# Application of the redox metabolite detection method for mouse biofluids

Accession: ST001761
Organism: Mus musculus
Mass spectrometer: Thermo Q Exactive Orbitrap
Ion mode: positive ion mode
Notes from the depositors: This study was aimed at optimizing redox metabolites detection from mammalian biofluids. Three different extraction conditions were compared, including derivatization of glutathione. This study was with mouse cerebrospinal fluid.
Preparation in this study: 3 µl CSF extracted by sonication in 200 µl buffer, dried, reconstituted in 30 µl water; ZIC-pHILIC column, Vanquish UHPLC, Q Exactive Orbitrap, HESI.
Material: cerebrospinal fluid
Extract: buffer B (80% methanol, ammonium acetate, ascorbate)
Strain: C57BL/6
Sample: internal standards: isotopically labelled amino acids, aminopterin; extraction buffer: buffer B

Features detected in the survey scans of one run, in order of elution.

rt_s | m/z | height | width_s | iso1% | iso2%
483 | 455.058 | 2.5e4 | 10 | - | -
483 | 153.040 | 2.4e4 | 10 | - | -
483 | 533.386 | 2.2e4 | 26 | - | -
483 | 238.180 | 2.1e4 | 27 | - | -
483 | 128.071 | 2.1e4 | 74 | - | -
485 | 324.034 | 7.4e4 | 16 | - | -
485 | 216.018 | 6.5e4 | 32 | - | -
485 | 279.118 | 5.1e4 | 15 | - | -
485 | 77.027 | 4.4e4 | 13 | - | -
485 | 340.030 | 4.2e4 | 27 | - | -
485 | 78.036 | 3.3e4 | 12 | - | -
485 | 120.044 | 3.1e4 | 38 | - | -
485 | 173.056 | 3.1e4 | 24 | - | -
485 | 224.083 | 2.6e4 | 62 | - | -
485 | 203.102 | 2.6e4 | 19 | - | -
485 | 577.412 | 2.4e4 | 24 | - | -
485 | 196.045 | 2.4e4 | 13 | - | -
485 | 665.464 | 2.0e4 | 17 | - | -
485 | 355.029 | 1.9e4 | 12 | - | -
486 | 257.044 | 5.2e4 | 29 | - | -
486 | 336.077 | 5.1e4 | 19 | - | -
486 | 314.053 | 3.6e4 | 12 | - | -
486 | 346.016 | 2.7e4 | 15 | - | -
486 | 107.065 | 2.3e4 | 10 | - | -
486 | 241.066 | 2.2e4 | 18 | - | -
486 | 235.030 | 2.0e4 | 15 | - | -
486 | 294.206 | 1.8e4 | 16 | - | -
488 | 162.998 | 6.6e4 | 33 | - | -
488 | 262.003 | 3.4e4 | 25 | - | -
488 | 220.133 | 2.5e4 | 42 | - | -
488 | 99.055 | 2.2e4 | 15 | - | -
489 | 259.092 | 2.9e4 | 17 | - | -
489 | 318.034 | 2.8e4 | 25 | - | -
489 | 191.111 | 2.6e4 | 27 | - | -
489 | 353.058 | 2.5e4 | 13 | - | -
489 | 364.136 | 2.4e4 | 12 | - | -
489 | 476.054 | 2.3e4 | 21 | - | -
489 | 141.066 | 2.2e4 | 47 | - | -
489 | 159.149 | 2.0e4 | 33 | - | -
491 | 182.012 | 5.9e4 | 30 | - | -
491 | 283.985 | 5.6e4 | 33 | - | -
491 | 365.173 | 4.5e4 | 15 | - | -
491 | 469.047 | 4.5e4 | 19 | - | -
491 | 203.139 | 4.2e4 | 13 | - | -
491 | 183.162 | 3.6e4 | 24 | - | -
491 | 362.211 | 3.1e4 | 74 | - | -
491 | 174.998 | 3.0e4 | 32 | - | -
491 | 226.097 | 3.0e4 | 161 | - | -
491 | 207.005 | 2.9e4 | 33 | - | -
491 | 298.346 | 2.6e4 | 13 | - | -
491 | 74.098 | 2.5e4 | 21 | - | -
491 | 292.034 | 2.2e4 | 19 | - | -
491 | 556.440 | 2.2e4 | 12 | - | -
491 | 657.034 | 2.0e4 | 12 | - | -
491 | 75.093 | 1.7e4 | 14 | - | -
491 | 136.076 | 1.6e4 | 9 | - | -
492 | 185.092 | 8.2e4 | 27 | - | -
492 | 331.077 | 4.1e4 | 14 | - | -
492 | 655.064 | 3.7e4 | 24 | - | -
492 | 340.267 | 2.5e4 | 12 | - | -
492 | 314.980 | 2.5e4 | 19 | - | -
492 | 116.016 | 1.8e4 | 12 | - | -
492 | 167.154 | 1.8e4 | 12 | - | -
494 | 168.077 | 5.7e4 | 21 | - | -
494 | 555.004 | 2.6e4 | 12 | - | -
494 | 131.118 | 2.2e4 | 33 | - | -
494 | 306.299 | 2.1e4 | 41 | - | -
494 | 121.101 | 1.8e4 | 9 | - | -
494 | 205.137 | 1.8e4 | 20 | - | -
495 | 139.018 | 7.9e4 | 14 | - | -
495 | 177.088 | 5.6e4 | 17 | - | -
495 | 396.985 | 5.5e4 | 24 | - | -
495 | 273.976 | 2.9e4 | 15 | - | -
495 | 520.435 | 2.8e4 | 33 | - | -
495 | 362.959 | 2.5e4 | 17 | - | -
495 | 213.185 | 2.3e4 | 20 | - | -
495 | 158.117 | 2.3e4 | 14 | - | -
495 | 314.146 | 2.0e4 | 45 | - | -
495 | 392.095 | 2.0e4 | 12 | - | -
495 | 539.162 | 1.8e4 | 9 | - | -
495 | 663.452 | 1.6e4 | 14 | - | -
497 | 238.966 | 6.8e4 | 21 | - | -
497 | 390.968 | 2.4e4 | 8 | - | -
497 | 132.102 | 2.1e4 | 50 | - | -
497 | 291.252 | 1.9e4 | 38 | - | -
497 | 489.360 | 1.7e4 | 14 | - | -
497 | 179.128 | 1.5e4 | 12 | - | -
498 | 147.040 | 3.7e4 | 14 | - | -
498 | 212.055 | 2.8e4 | 20 | - | -
498 | 194.154 | 1.9e4 | 26 | - | -
498 | 240.033 | 1.8e4 | 11 | - | -
498 | 214.983 | 1.8e4 | 23 | - | -
500 | 296.925 | 2.6e4 | 18 | - | -
500 | 164.136 | 2.1e4 | 14 | - | -
500 | 87.044 | 1.9e4 | 18 | - | -
500 | 137.071 | 1.8e4 | 12 | - | -
500 | 145.122 | 1.7e4 | 8 | - | -
502 | 533.386 | 2.5e4 | 29 | - | -
502 | 298.922 | 2.0e4 | 12 | - | -
502 | 321.019 | 2.0e4 | 17 | - | -
502 | 140.959 | 1.6e4 | 8 | - | -
502 | 333.299 | 1.6e4 | 9 | - | -
502 | 125.060 | 1.5e4 | 15 | - | -
502 | 235.154 | 1.5e4 | 9 | - | -
503 | 372.065 | 3.0e4 | 39 | - | -
503 | 262.128 | 2.8e4 | 15 | - | -
503 | 140.118 | 2.5e4 | 50 | - | -
503 | 236.014 | 2.4e4 | 11 | - | -
503 | 493.407 | 2.3e4 | 32 | - | -
503 | 314.084 | 2.3e4 | 12 | - | -
503 | 364.136 | 2.0e4 | 24 | - | -
503 | 227.200 | 1.6e4 | 8 | - | -
505 | 202.990 | 5.2e4 | 12 | - | -
505 | 180.110 | 2.7e4 | 137 | - | -
505 | 832.238 | 1.9e4 | 27 | - | -
505 | 142.969 | 1.9e4 | 9 | - | -
505 | 137.096 | 1.9e4 | 12 | - | -
505 | 218.987 | 1.8e4 | 11 | - | -
505 | 326.378 | 1.7e4 | 17 | - | -
506 | 406.131 | 2.2e4 | 21 | - | -
506 | 322.909 | 1.9e4 | 9 | - | -
506 | 550.217 | 1.8e4 | 17 | - | -
506 | 270.279 | 1.7e4 | 15 | - | -
506 | 220.198 | 1.6e4 | 26 | - | -
506 | 189.123 | 1.6e4 | 21 | - | -
508 | 188.129 | 3.0e4 | 23 | - | -
508 | 120.089 | 1.7e4 | 12 | - | -
508 | 125.037 | 1.7e4 | 14 | - | -
509 | 233.063 | 5.4e4 | 17 | - | -
509 | 136.076 | 2.2e4 | 17 | - | -
511 | 145.170 | 2.7e4 | 9 | - | -
511 | 319.283 | 2.4e4 | 23 | - | -
511 | 577.413 | 2.2e4 | 15 | - | -
511 | 183.138 | 2.2e4 | 41 | - | -
511 | 203.143 | 2.0e4 | 32 | - | -
511 | 143.081 | 1.9e4 | 12 | - | -
511 | 452.394 | 1.8e4 | 11 | - | -
511 | 229.199 | 1.6e4 | 15 | - | -
512 | 248.112 | 4.8e4 | 15 | - | -
512 | 264.077 | 3.6e4 | 23 | - | -
512 | 124.041 | 2.7e4 | 12 | - | -
512 | 279.047 | 2.5e4 | 23 | - | -
512 | 175.112 | 2.3e4 | 45 | - | -
512 | 251.070 | 2.2e4 | 20 | - | -
512 | 223.096 | 2.1e4 | 44 | - | -
512 | 241.129 | 2.0e4 | 14 | - | -
512 | 476.321 | 2.0e4 | 18 | - | -
512 | 195.138 | 1.9e4 | 24 | - | -
512 | 338.341 | 1.9e4 | 11 | - | -
512 | 499.204 | 1.6e4 | 9 | - | -
514 | 220.081 | 2.5e4 | 12 | - | -
514 | 656.580 | 2.4e4 | 12 | - | -
514 | 247.030 | 2.2e4 | 11 | - | -
514 | 760.218 | 2.2e4 | 15 | - | -
514 | 277.237 | 2.0e4 | 9 | - | -
514 | 200.201 | 1.9e4 | 51 | - | -
514 | 100.024 | 1.9e4 | 36 | - | -
514 | 155.081 | 1.6e4 | 15 | - | -
514 | 231.159 | 1.5e4 | 9 | - | -
515 | 129.066 | 2.2e4 | 15 | - | -
515 | 84.044 | 2.0e4 | 12 | - | -
515 | 215.164 | 2.0e4 | 27 | - | -
517 | 202.068 | 4.3e4 | 29 | - | -
517 | 186.160 | 4.2e4 | 47 | - | -
517 | 214.032 | 4.1e4 | 38 | - | -
517 | 396.051 | 3.8e4 | 33 | - | -
517 | 556.440 | 2.9e4 | 11 | - | -
517 | 380.336 | 2.8e4 | 72 | - | -
517 | 358.979 | 2.7e4 | 18 | - | -
517 | 355.054 | 2.2e4 | 20 | - | -
517 | 404.235 | 2.0e4 | 17 | - | -
518 | 250.050 | 7.1e4 | 32 | - | -
518 | 74.098 | 5.8e4 | 24 | - | -
518 | 443.168 | 5.3e4 | 15 | - | -
518 | 144.927 | 3.2e4 | 35 | - | -
518 | 236.073 | 3.2e4 | 27 | - | -
518 | 298.346 | 2.9e4 | 29 | - | -
518 | 351.158 | 2.8e4 | 12 | - | -
518 | 157.170 | 2.6e4 | 24 | - | -
518 | 176.092 | 2.0e4 | 8 | - | -
518 | 142.134 | 1.6e4 | 15 | - | -
520 | 216.066 | 2.7e4 | 24 | - | -
520 | 191.102 | 2.7e4 | 12 | - | -
520 | 221.063 | 2.6e4 | 27 | - | -
520 | 509.323 | 2.1e4 | 17 | - | -
521 | 107.065 | 5.5e4 | 15 | - | -
521 | 297.069 | 3.0e4 | 15 | - | -
521 | 217.068 | 2.7e4 | 12 | - | -
523 | 169.040 | 5.3e4 | 14 | - | -
523 | 78.067 | 5.1e4 | 17 | - | -
523 | 494.352 | 4.3e4 | 29 | - | -
523 | 557.245 | 4.0e4 | 39 | - | -
523 | 193.095 | 3.5e4 | 36 | - | -
523 | 316.188 | 3.3e4 | 30 | - | -
523 | 457.157 | 2.6e4 | 29 | - | -
523 | 332.005 | 2.4e4 | 63 | - | -
523 | 621.438 | 2.3e4 | 15 | - | -
523 | 211.019 | 2.1e4 | 14 | - | -
523 | 137.025 | 2.0e4 | 20 | - | -
524 | 275.087 | 6.4e4 | 29 | - | -
